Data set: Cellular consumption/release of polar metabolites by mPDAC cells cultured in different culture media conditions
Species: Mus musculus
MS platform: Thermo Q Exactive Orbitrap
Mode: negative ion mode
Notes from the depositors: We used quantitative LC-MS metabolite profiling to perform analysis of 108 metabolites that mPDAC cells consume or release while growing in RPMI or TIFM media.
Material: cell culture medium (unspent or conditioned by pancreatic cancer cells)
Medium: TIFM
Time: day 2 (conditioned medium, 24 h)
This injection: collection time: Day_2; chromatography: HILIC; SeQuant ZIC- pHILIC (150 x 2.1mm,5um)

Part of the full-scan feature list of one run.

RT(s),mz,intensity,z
663,865.161,2.2e4,-
664,94.978,1.0e5,-
664,252.886,6.4e4,-
664,236.026,5.8e4,-
664,144.031,4.9e4,-
664,272.885,4.3e4,-
664,223.996,4.2e4,-
664,173.011,4.2e4,-
664,120.013,3.9e4,-
664,136.039,3.5e4,-
664,401.977,3.4e4,-
664,242.963,2.7e4,-
664,124.041,2.3e4,-
664,177.042,2.2e4,-
665,160.026,2.6e5,-
665,105.039,2.4e5,-
665,149.029,1.7e5,-
665,323.999,1.1e5,-
665,161.995,9.0e4,-
665,286.164,6.5e4,-
665,172.027,6.3e4,-
665,201.988,5.3e4,-
665,214.037,4.4e4,-
665,94.986,3.5e4,-
665,246.029,2.9e4,-
666,396.960,1.3e5,1
666,217.991,1.0e5,-
666,94.985,9.4e4,-
666,152.037,7.6e4,-
666,295.969,6.5e4,-
666,303.015,6.0e4,-
666,344.979,6.0e4,-
666,313.979,3.5e4,-
666,180.006,2.7e4,-
666,370.034,2.3e4,-
667,254.062,2.2e5,-
667,281.033,1.9e5,-
667,306.991,1.6e5,-
667,402.980,1.4e5,-
667,384.970,1.1e5,-
667,375.036,1.1e5,-
667,144.997,6.8e4,-
667,352.112,3.2e4,-
667,307.119,2.5e4,-
667,444.035,2.3e4,-
667,233.080,2.2e4,-
669,330.904,2.0e5,-
669,348.915,1.6e5,-
669,234.916,1.1e5,-
669,270.937,8.8e4,-
669,284.950,8.5e4,-
669,140.007,7.6e4,-
669,248.010,7.2e4,-
669,236.046,6.4e4,-
669,334.102,6.2e4,-
669,259.973,6.0e4,-
669,142.017,5.7e4,-
669,245.032,4.4e4,-
669,297.958,3.6e4,-
669,379.011,3.2e4,-
669,138.981,2.3e4,-
670,314.883,1.9e5,-
670,141.016,1.6e5,-
670,140.008,5.9e4,-
670,357.951,3.9e4,-
670,141.010,3.8e4,-
670,334.024,3.5e4,-
670,256.912,3.0e4,-
670,209.069,2.6e4,-
670,84.007,2.2e4,-
671,335.968,1.1e5,-
671,194.938,9.0e4,-
671,175.948,4.9e4,-
671,672.945,3.8e4,-
671,278.923,3.8e4,-
671,255.915,3.6e4,-
671,553.907,3.6e4,-
671,450.090,3.1e4,-
671,140.020,2.7e4,-
671,279.024,2.5e4,-
672,424.969,1.6e5,-
672,651.885,5.3e4,-
672,96.956,3.7e4,-
672,770.923,2.3e4,-
672,555.870,2.2e4,-
673,531.923,1.2e5,-
673,433.946,8.9e4,-
673,136.963,8.9e4,-
673,653.848,3.0e4,-
673,432.079,2.4e4,-
675,432.860,1.4e5,-
675,629.903,9.6e4,-
675,727.880,5.2e4,-
675,292.909,4.5e4,-
675,197.897,4.0e4,-
675,176.930,2.7e4,-
676,140.978,1.1e5,-
676,201.978,8.5e4,-
676,135.946,3.7e4,-
676,749.864,3.3e4,-
676,134.944,2.6e4,-
676,219.980,2.5e4,-
676,73.233,2.3e4,-
677,103.005,9.7e4,-
677,132.947,6.9e4,-
677,158.927,6.0e4,-
677,392.908,5.9e4,-
677,178.942,5.5e4,-
677,139.981,3.0e4,-
677,106.015,3.0e4,-
677,464.117,2.7e4,-
677,87.046,2.6e4,-
677,116.026,2.1e4,-
678,118.952,2.2e5,-
678,216.930,2.0e5,-
678,510.863,2.0e5,-
678,586.859,1.5e5,-
678,414.849,1.4e5,-
678,159.967,3.2e4,-
678,152.928,2.5e4,-
678,514.827,2.0e4,-
679,608.842,1.4e5,-
679,180.953,9.5e4,-
679,706.821,9.5e4,-
679,326.063,5.5e4,-
681,136.025,2.2e5,-
681,266.970,8.0e4,-
681,200.945,7.9e4,-
681,176.945,4.5e4,-
681,730.766,4.3e4,-
681,496.866,4.2e4,-
681,271.317,3.2e4,-
681,227.528,2.5e4,-
682,412.886,2.5e5,-
682,328.971,1.7e5,-
682,133.025,1.7e5,-
682,168.992,1.3e5,-
682,96.961,1.2e5,-
682,423.931,9.3e4,-
682,632.788,6.0e4,-
682,198.920,4.0e4,-
682,332.985,3.0e4,-
683,71.014,2.6e5,-
683,133.032,1.7e5,-
683,132.997,1.7e5,-
683,132.991,1.2e5,-
683,96.959,3.9e4,-
683,205.874,3.6e4,-
683,104.413,3.1e4,-
683,89.206,2.7e4,-
683,74.220,2.0e4,-
684,96.980,1.0e5,-
684,159.476,1.0e5,-
684,232.997,6.3e4,-
684,85.195,4.7e4,-
684,74.210,4.4e4,-
684,350.359,4.1e4,-
684,98.810,3.9e4,-
684,384.522,3.6e4,-
684,97.989,3.5e4,-
684,99.418,2.9e4,-
685,238.979,1.4e5,-
685,423.939,1.2e5,-
685,72.994,1.2e5,-
685,159.479,8.8e4,-
685,188.418,6.2e4,-
685,753.650,6.1e4,-
685,117.009,5.7e4,-
685,260.778,4.3e4,-
685,184.704,4.2e4,-
685,728.802,4.2e4,-
685,92.470,4.1e4,-
685,541.273,4.1e4,-
685,115.980,4.0e4,-
685,301.905,4.0e4,-
685,85.201,3.8e4,-
685,107.594,3.8e4,-
685,121.885,3.4e4,-
685,98.815,3.4e4,-
685,88.799,3.2e4,-
685,105.986,3.2e4,-
685,80.141,3.1e4,-
685,80.966,2.8e4,-
687,314.908,2.1e5,-
687,139.033,2.1e5,-
687,231.996,1.2e5,-
687,129.040,1.2e5,-
687,637.891,1.1e5,-
687,159.012,9.7e4,-
687,865.173,8.6e4,-
687,523.376,7.1e4,-
687,278.041,6.6e4,-
687,216.295,6.0e4,-
687,350.363,5.6e4,-
687,138.033,5.6e4,-
687,256.744,4.9e4,-
687,250.851,4.8e4,-
687,119.313,4.4e4,-
687,197.527,4.2e4,-
687,168.752,3.8e4,-
